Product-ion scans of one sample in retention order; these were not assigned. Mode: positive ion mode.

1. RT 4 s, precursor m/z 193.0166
55.0187=424 | 56.0502=352 | 57.0705=585 | 69.0703=395 | 71.0494=353 | 73.0475=515
81.0706=829 | 89.0599=302 | 93.0702=758 | 95.0857=935 | 98.0974=290 | 104.0705=842
105.0701=522 | 107.0858=999 | 109.0645=462 | 109.1018=440 | 119.0858=530 | 121.1014=534
123.0801=309 | 123.9458=323 | 129.0730=456 | 133.1014=818 | 135.0447=289 | 135.0803=531
135.1166=887 | 139.0748=278 | 147.1166=600 | 149.0452=508 | 149.0591=437 | 149.0960=489
149.1325=436 | 151.0758=395 | 167.0550=947 | 169.0345=444 | 177.0916=372 | 193.0160=414

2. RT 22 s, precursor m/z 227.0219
55.0549=587 | 57.0342=334 | 57.0706=666 | 69.0706=833 | 71.0862=398 | 83.0861=654
86.0966=376 | 95.0859=403 | 97.1012=377 | 105.0702=287 | 147.0813=296 | 186.1349=285
211.0089=302 | 218.7639=343 | 218.7894=999

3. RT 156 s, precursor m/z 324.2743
51.0046=39 | 57.0706=76 | 59.0498=157 | 60.0449=59 | 74.0970=999 | 83.0499=50
89.0600=70 | 137.0605=55 | 147.0438=181 | 175.1120=48 | 232.0706=48 | 300.3063=44
307.3275=50 | 318.9320=43

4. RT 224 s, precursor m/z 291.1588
81.0703=91 | 93.0703=83 | 95.0860=88 | 97.0652=115 | 105.0703=96 | 107.0493=71
107.0858=108 | 109.1016=106 | 119.0857=87 | 121.0649=111 | 135.0803=83 | 137.0597=109
143.0857=103 | 145.1013=90 | 147.1166=102 | 149.0960=82 | 157.1005=128 | 159.1169=139
161.1324=75 | 163.0753=153 | 171.0802=124 | 175.1116=999 | 176.1153=182 | 177.1463=101
185.1325=101 | 187.1113=88 | 189.0911=122 | 199.1479=209 | 209.1321=143 | 217.1587=119
227.1428=592 | 228.1470=98 | 245.1531=434 | 246.1561=86 | 273.1486=78 | 291.1614=801

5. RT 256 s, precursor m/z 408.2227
57.0706=106 | 61.9974=27 | 69.0341=170 | 74.0970=999 | 75.1005=32 | 80.9484=32
107.0858=54 | 109.0659=30 | 121.1008=34 | 131.0857=39 | 133.1015=36 | 147.0810=36
147.1162=30 | 149.0188=49 | 149.0965=38 | 155.0708=35 | 173.0813=40 | 179.0699=31
191.0924=28 | 219.0276=148 | 252.1837=42 | 299.2021=33 | 303.3225=39

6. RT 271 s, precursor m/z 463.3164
57.0706=80 | 60.0452=116 | 74.0970=999 | 75.1003=42 | 84.9414=21 | 93.0706=24
95.0855=43 | 97.0657=22 | 107.0861=42 | 109.0652=34 | 121.1011=31 | 123.0810=22
133.1011=35 | 135.1165=26 | 143.0861=23 | 147.0802=22 | 149.0965=42 | 175.1113=25
187.1114=36 | 189.1268=37 | 201.1251=25 | 209.1321=27 | 211.1116=91 | 211.2067=20
217.2749=24 | 267.1739=466 | 268.1781=95 | 269.1878=24 | 285.1871=23 | 295.1689=30
313.1796=180 | 314.1822=28 | 315.1949=63 | 331.1907=29 | 332.2272=27 | 372.2165=35

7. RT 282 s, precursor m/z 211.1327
57.0705=46 | 69.0704=153 | 71.0496=178 | 81.0705=94 | 83.0859=88 | 93.0705=57
95.0859=136 | 97.0651=54 | 99.0445=42 | 107.0859=106 | 109.1012=57 | 111.0442=215
113.0598=62 | 119.0855=41 | 123.0805=999 | 123.1169=41 | 124.0844=119 | 125.0963=192
127.0751=50 | 135.1168=48 | 141.0005=51 | 141.0908=64 | 143.0851=62 | 149.1328=49
151.1113=118 | 153.0908=829 | 154.0935=60 | 155.0854=560 | 156.0895=56 | 157.1012=51
165.1274=146 | 166.1595=64 | 169.1012=128 | 183.1166=44 | 193.1220=88 | 211.1307=645

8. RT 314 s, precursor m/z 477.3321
57.0706=111 | 60.0450=175 | 74.0970=999 | 75.1003=56 | 95.0857=35 | 107.0857=22
121.1012=26 | 173.0960=56 | 187.1112=39 | 209.1317=32 | 211.1114=118 | 225.1270=29
249.1633=29 | 267.1740=999 | 268.1776=217 | 269.1828=22 | 285.1862=77 | 295.1680=65
327.1955=377 | 328.1980=90 | 345.2054=42

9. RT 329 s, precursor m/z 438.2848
57.0706=89 | 74.0970=999 | 75.1002=31 | 379.2048=29

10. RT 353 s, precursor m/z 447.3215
57.0705=111 | 74.0970=999 | 75.1002=32 | 149.0960=26 | 159.1165=20 | 211.1475=21
227.1417=34 | 253.1949=62 | 269.1899=76 | 297.1835=25 | 299.2005=48 | 315.1954=183
316.1978=39

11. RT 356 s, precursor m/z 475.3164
57.0704=101 | 60.0448=33 | 74.0970=999 | 75.0999=41 | 93.0702=33 | 95.0856=56
96.0883=27 | 105.0699=36 | 107.0858=45 | 109.0646=28 | 119.0852=30 | 133.1012=32
145.1021=25 | 175.0749=55 | 201.0896=39 | 217.8450=114 | 217.8709=56 | 267.1731=27
283.1680=32 | 303.3387=28 | 343.1464=33 | 343.1903=533 | 344.1936=142 | 419.2013=26

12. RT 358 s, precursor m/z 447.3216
57.0706=107 | 60.0449=37 | 74.0970=999 | 75.1001=30 | 95.0856=31 | 107.0856=28
109.0653=26 | 109.1012=25 | 119.0853=26 | 121.1007=24 | 133.1010=23 | 143.0857=22
149.0961=30 | 157.1013=25 | 159.0800=22 | 185.0960=28 | 195.1167=32 | 209.1318=148
210.1348=27 | 237.1637=92 | 249.1642=30 | 251.1792=555 | 252.1831=119 | 253.1920=28
297.1853=97 | 298.1860=31 | 313.1775=38 | 315.1953=266 | 316.1963=62 | 356.2184=28
374.2301=22 | 403.1188=26

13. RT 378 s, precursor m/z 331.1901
81.0704=275 | 93.0699=231 | 95.0861=292 | 105.0696=194 | 107.0859=404 | 109.1015=346
119.0857=314 | 121.1012=307 | 131.0851=194 | 133.1012=342 | 145.1009=333 | 147.0801=235
147.1162=242 | 149.0967=255 | 157.1009=202 | 159.1166=348 | 163.0746=193 | 165.0902=207
171.1167=256 | 183.1164=229 | 185.1313=210 | 187.1107=196 | 197.1321=230 | 203.1065=352
213.1272=350 | 225.1271=375 | 225.1634=206 | 251.1800=279 | 257.1894=223 | 267.1736=590
269.1889=616 | 285.1847=566 | 287.1987=475 | 313.1777=229 | 315.1950=645 | 331.1883=999

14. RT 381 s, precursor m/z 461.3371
57.0706=86 | 60.0451=26 | 74.0970=851 | 75.1003=33 | 157.1012=45 | 171.1170=36
195.1168=99 | 209.1320=25 | 251.1792=999 | 252.1826=227 | 269.1900=61 | 279.1743=60
283.1692=72 | 311.2002=485 | 312.2037=134 | 329.1726=41 | 329.2114=29 | 370.2376=126
371.2400=33

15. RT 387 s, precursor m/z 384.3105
57.0706=27 | 74.0970=306 | 107.0858=76 | 129.0700=42 | 157.1011=22 | 167.1066=32
171.0806=40 | 171.1167=21 | 183.1167=29 | 185.0959=999 | 186.0993=137 | 197.0961=44
199.1118=66 | 211.1121=37 | 239.1791=35 | 281.1892=38

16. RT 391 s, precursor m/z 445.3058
57.0705=90 | 74.0970=999 | 75.1003=45 | 91.0577=21 | 100.0762=22 | 147.0804=67
159.0804=22 | 173.0963=28 | 187.1115=54 | 253.1583=200 | 254.1610=39 | 283.2051=25
313.1790=195 | 314.1830=36

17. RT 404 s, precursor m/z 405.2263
57.0706=95 | 74.0970=999 | 75.1003=27 | 145.1012=23 | 147.0803=31 | 173.0956=22
187.1115=77 | 191.1066=23 | 283.2058=24 | 387.2166=22 | 405.2247=453

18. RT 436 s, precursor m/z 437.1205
57.0705=57 | 74.0970=647 | 75.1004=38 | 95.0859=27 | 121.1015=21 | 137.0598=72
159.1171=21 | 203.0845=68 | 220.1636=35 | 231.0802=116 | 232.0857=25 | 248.0825=91
249.0869=21 | 259.0742=46 | 260.0811=28 | 263.1065=180 | 264.1099=34 | 276.0775=91
277.0836=32 | 291.1013=999 | 291.1391=24 | 292.1048=237 | 293.1083=27 | 308.1049=22
323.1264=76 | 405.0950=50 | 437.1206=160

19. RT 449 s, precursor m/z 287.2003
57.0704=374 | 69.0703=371 | 70.0655=292 | 81.0705=650 | 88.0761=607 | 93.0703=407
95.0859=915 | 105.0700=453 | 106.0863=339 | 107.0856=905 | 109.1014=734 | 119.0855=409
121.0650=282 | 121.1012=635 | 123.1169=308 | 131.0857=284 | 133.1012=817 | 135.1166=434
145.1008=403 | 147.0806=402 | 147.1169=522 | 159.1167=551 | 161.0600=345 | 161.1321=302
173.1322=320 | 185.1324=496 | 191.1790=392 | 199.1478=303 | 218.7866=376 | 227.1065=406
241.1214=453 | 243.1384=539 | 243.1739=365 | 269.1896=296 | 271.2052=442 | 287.2003=999

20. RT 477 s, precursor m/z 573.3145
57.0705=109 | 60.0451=66 | 74.0970=999 | 75.1002=53 | 81.0704=25 | 93.0704=22
107.0857=37 | 119.0854=34 | 121.1014=20 | 135.1170=28 | 155.0851=37 | 169.0996=25
193.1005=24 | 211.1479=40 | 218.0918=71 | 249.1626=72 | 253.1954=20 | 363.1569=181
364.1581=37 | 381.1671=223 | 382.1699=49 | 423.1773=87 | 424.1807=33 | 441.1863=50

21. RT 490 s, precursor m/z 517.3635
57.0705=110 | 60.0450=107 | 67.0547=24 | 69.0340=25 | 74.0970=999 | 75.1002=41
81.0702=33 | 95.0856=36 | 107.0856=40 | 109.0654=30 | 109.1011=37 | 121.1009=21
133.1005=25 | 135.1173=24 | 171.1171=24 | 187.1108=23 | 209.1323=28 | 211.1109=48
219.1686=53 | 267.1741=544 | 267.2060=31 | 268.1775=110 | 295.1689=26 | 325.2156=25
327.1949=191 | 328.1984=57

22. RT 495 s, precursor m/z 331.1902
81.0704=222 | 93.0701=128 | 95.0858=272 | 107.0859=211 | 109.1017=195 | 119.0854=128
121.1012=162 | 133.1010=188 | 147.0806=164 | 149.0965=158 | 159.1172=144 | 161.0958=127
163.0752=153 | 165.0909=134 | 183.1174=175 | 187.1113=127 | 197.1320=137 | 203.1070=316
211.1116=235 | 213.1273=270 | 225.1270=171 | 227.1427=133 | 239.1792=135 | 243.1738=182
257.1900=135 | 267.1744=999 | 268.1775=203 | 269.1896=998 | 270.1928=210 | 273.1484=151
285.1848=884 | 286.1882=201 | 287.2008=242 | 313.1796=320 | 315.1954=353 | 331.1882=549

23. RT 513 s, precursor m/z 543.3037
57.0705=92 | 60.0450=103 | 69.0704=23 | 74.0970=999 | 75.1002=39 | 81.0703=23
93.0698=25 | 95.0856=28 | 107.0857=37 | 109.1012=24 | 121.1013=25 | 131.0853=24
133.1008=22 | 135.1164=30 | 195.1164=39 | 251.1790=92 | 252.1817=21 | 297.1841=21
309.1087=30 | 365.1721=234 | 366.1765=48 | 411.1779=44

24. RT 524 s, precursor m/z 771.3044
57.0705=45 | 69.0340=32 | 74.0970=259 | 95.0860=31 | 109.0262=33 | 109.1017=37
119.0857=30 | 121.1011=37 | 122.0813=32 | 133.1010=28 | 169.0464=44 | 195.0628=624
196.0655=57 | 253.1939=34 | 255.0839=164 | 281.0995=999 | 282.1029=133 | 295.1151=41
303.3356=32 | 341.1213=150 | 367.1361=589 | 368.1416=102 | 427.1573=194 | 428.1588=33
453.1733=352 | 454.1756=87 | 513.1935=115 | 539.2097=213 | 540.2160=62 | 599.2297=76
625.2482=136 | 626.2466=51 | 685.2629=59 | 711.2781=53 | 712.2836=32 | 771.3041=426

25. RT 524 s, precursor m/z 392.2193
57.0705=83 | 74.0970=999 | 75.1004=30 | 159.0803=78 | 185.0960=133 | 392.2189=721

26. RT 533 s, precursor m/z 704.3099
57.0706=114 | 69.0341=103 | 74.0970=999 | 75.1003=52 | 95.0858=24 | 107.0858=26
109.1016=27 | 121.1013=30 | 131.0853=22 | 133.1011=24 | 147.0806=21 | 147.1166=24
149.0960=24 | 155.0705=36 | 159.1170=21 | 171.1167=25 | 197.1324=22 | 211.1485=25
251.1795=29 | 253.1945=62 | 269.1889=27 | 299.1995=25 | 314.2129=38

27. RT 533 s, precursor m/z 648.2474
57.0704=21 | 69.0341=999 | 70.0374=46 | 74.0970=153 | 81.0705=29 | 87.0446=25
93.0701=22 | 95.0858=32 | 107.0857=32 | 109.1015=43 | 121.1011=26 | 131.0859=23
133.1013=29 | 135.1167=22 | 147.0798=27 | 147.1172=26 | 149.0959=21 | 155.0705=101
159.1169=24 | 173.1322=32 | 187.1118=21 | 211.1477=21 | 217.9689=29 | 253.1946=29
269.1888=23

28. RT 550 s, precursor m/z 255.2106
55.0550=115 | 57.0705=182 | 67.0548=177 | 69.0704=189 | 81.0704=220 | 83.0860=151
93.0704=153 | 95.0858=343 | 97.1018=138 | 105.0702=145 | 107.0857=181 | 109.1013=589
117.0701=278 | 119.0858=133 | 121.1010=124 | 123.1168=121 | 129.0698=116 | 131.0856=999
132.0886=124 | 133.1012=666 | 135.1173=130 | 143.0855=294 | 145.1011=189 | 147.1168=214
157.1011=287 | 159.1168=488 | 171.1165=444 | 173.1324=668 | 174.1351=122 | 185.1324=596
199.1482=413 | 211.1474=126 | 213.1633=170 | 230.2467=151 | 239.1780=103 | 255.2093=783

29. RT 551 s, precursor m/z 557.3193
57.0705=117 | 60.0450=94 | 69.0704=29 | 74.0969=999 | 75.1000=47 | 81.0704=43
93.0701=31 | 95.0858=45 | 105.0700=24 | 107.0857=38 | 109.1013=37 | 119.0857=24
121.1013=30 | 123.1170=20 | 133.1012=40 | 135.1164=30 | 145.1011=31 | 147.1171=24
157.1015=37 | 159.1167=21 | 195.1173=22 | 251.1788=66 | 285.1094=22 | 311.1996=34
365.1716=314 | 366.1752=84 | 425.1924=64

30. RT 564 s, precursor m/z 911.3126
69.0338=20 | 74.0969=49 | 93.0699=25 | 95.0855=27 | 107.0854=26 | 109.0260=25
109.1011=24 | 195.0626=572 | 196.0660=64 | 281.0992=999 | 282.1024=140 | 367.1358=663
368.1399=134 | 395.0905=20 | 453.1723=423 | 454.1760=116 | 481.1285=34 | 539.2088=276
540.2126=70 | 567.1651=73 | 568.1696=22 | 625.2449=176 | 626.2520=55 | 653.1998=63
654.2049=20 | 711.2809=98 | 712.2898=46 | 739.2380=42 | 797.3185=126 | 798.3220=61
825.2770=56 | 911.3109=386

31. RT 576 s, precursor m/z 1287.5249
195.0627=575 | 196.0660=42 | 217.0498=74 | 255.0838=66 | 281.0993=999 | 282.1027=133
295.1150=45 | 341.1210=59 | 367.1360=643 | 368.1394=111 | 427.1551=53 | 453.1730=398
454.1768=82 | 513.1940=53 | 539.2097=263 | 540.2136=64 | 599.2299=51 | 625.2458=204
626.2458=48 | 685.2637=54 | 711.2820=162 | 712.2859=36 | 771.3000=52 | 797.3197=104
798.3267=39 | 857.3407=64 | 883.3539=90 | 884.3577=35 | 943.3781=52 | 969.4007=77
970.3990=41 | 1029.4185=36 | 1055.4246=67 | 1141.4722=45 | 1201.4866=35 | 1287.5277=501

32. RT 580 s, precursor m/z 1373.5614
195.0626=541 | 196.0663=42 | 255.0837=49 | 281.0992=999 | 282.1023=122 | 295.1134=34
341.1203=58 | 367.1359=678 | 368.1398=99 | 427.1559=49 | 453.1725=430 | 454.1758=79
513.1935=49 | 539.2092=287 | 540.2130=77 | 599.2311=46 | 625.2466=199 | 626.2502=66
685.2648=47 | 711.2822=151 | 712.2879=42 | 771.3013=52 | 797.3201=124 | 798.3183=55
857.3365=52 | 883.3569=100 | 884.3516=36 | 943.3770=45 | 969.3886=66 | 1029.4114=37
1055.4272=62 | 1056.4253=31 | 1141.4648=46 | 1227.4946=39 | 1287.5242=31 | 1373.5645=491

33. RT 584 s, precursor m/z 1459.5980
195.0628=509 | 196.0668=37 | 255.0830=50 | 281.0993=999 | 282.1026=112 | 341.1207=52
367.1361=667 | 368.1397=102 | 427.1566=47 | 453.1728=413 | 454.1761=82 | 513.1945=39
539.2097=258 | 540.2131=72 | 599.2297=39 | 625.2466=201 | 626.2495=54 | 685.2671=44
711.2833=149 | 712.2868=49 | 771.3052=44 | 797.3193=115 | 798.3225=43 | 857.3411=54
883.3568=92 | 884.3635=37 | 943.3799=46 | 969.3942=71 | 970.3905=34 | 1029.4156=42
1055.4342=61 | 1115.4512=36 | 1141.4656=53 | 1227.5012=37 | 1313.5356=33 | 1459.6012=412

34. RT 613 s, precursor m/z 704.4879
57.0705=116 | 74.0970=999 | 75.1003=44 | 81.0704=28 | 95.0859=31 | 107.0858=26
109.1014=32 | 121.1013=21 | 133.1011=23 | 173.1322=28 | 187.1116=97 | 191.1791=24
211.1479=21 | 253.1945=36 | 269.1895=29 | 299.2001=27 | 315.1949=133 | 316.1986=31
317.2103=26

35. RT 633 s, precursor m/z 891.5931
69.0705=32 | 74.0970=999 | 75.1005=57 | 81.0705=41 | 93.0704=25 | 95.0859=48
107.0854=42 | 109.1011=37 | 119.0858=30 | 121.1014=28 | 133.1011=28 | 135.1174=33
145.1020=22 | 147.1174=21 | 159.1175=22 | 173.1331=33 | 187.1120=27 | 191.1803=26
253.1952=22 | 488.3484=63 | 762.5128=44 | 763.5215=29 | 891.5929=358

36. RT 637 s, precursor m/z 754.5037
57.0705=132 | 69.0705=21 | 74.0970=999 | 75.1002=43 | 81.0704=38 | 93.0704=29
95.0858=52 | 107.0858=28 | 109.1014=33 | 121.1013=29 | 133.1015=26 | 135.1168=22
173.1322=22 | 185.0959=68 | 187.1116=159 | 188.1155=21 | 191.1791=45 | 283.2049=33
681.4131=30 | 682.4208=21 | 683.4296=31

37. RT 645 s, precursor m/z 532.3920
57.0706=101 | 69.0704=31 | 74.0970=999 | 75.1005=80 | 81.0702=36 | 83.0859=26
93.0702=21 | 95.0861=65 | 107.0856=45 | 109.1015=38 | 119.0856=27 | 121.1012=31
123.1171=23 | 133.1013=28 | 135.1167=46 | 149.1328=27 | 173.1318=21 | 187.1119=23
191.1794=181 | 192.1830=39 | 217.7617=48 | 217.7880=31 | 303.3487=20 | 532.3940=65

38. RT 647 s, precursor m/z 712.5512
57.0706=115 | 74.0970=999 | 75.1003=50 | 81.0705=25 | 95.0860=39 | 107.0857=24
109.1016=29 | 121.1013=25 | 135.1170=21 | 191.1793=132 | 192.1826=22

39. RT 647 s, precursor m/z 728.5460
57.0706=129 | 74.0970=999 | 75.1002=45 | 81.0706=29 | 93.0701=21 | 95.0859=39
107.0856=28 | 109.1014=39 | 119.0853=21 | 121.1016=29 | 133.1011=27 | 135.1169=26
191.1794=103

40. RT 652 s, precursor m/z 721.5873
57.0706=121 | 74.0970=999 | 75.1002=39 | 81.0705=31 | 95.0859=50 | 107.0859=28
109.1014=43 | 119.0863=21 | 121.1012=28 | 123.1169=20 | 133.1013=32 | 135.1171=24
147.1171=28 | 163.1479=21 | 173.1324=29 | 191.1794=113 | 243.2103=20 | 253.1951=23
571.4553=26

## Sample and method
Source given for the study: environmental samples
Mass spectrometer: Q Exactive HF
Preparation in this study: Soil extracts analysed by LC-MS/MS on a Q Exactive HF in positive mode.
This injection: setting: forest; material: forest soil; method: positive mode LC-MS/MS, Q Exactive HF
Data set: Tuebingen Forest Soil Meta-Metabolome
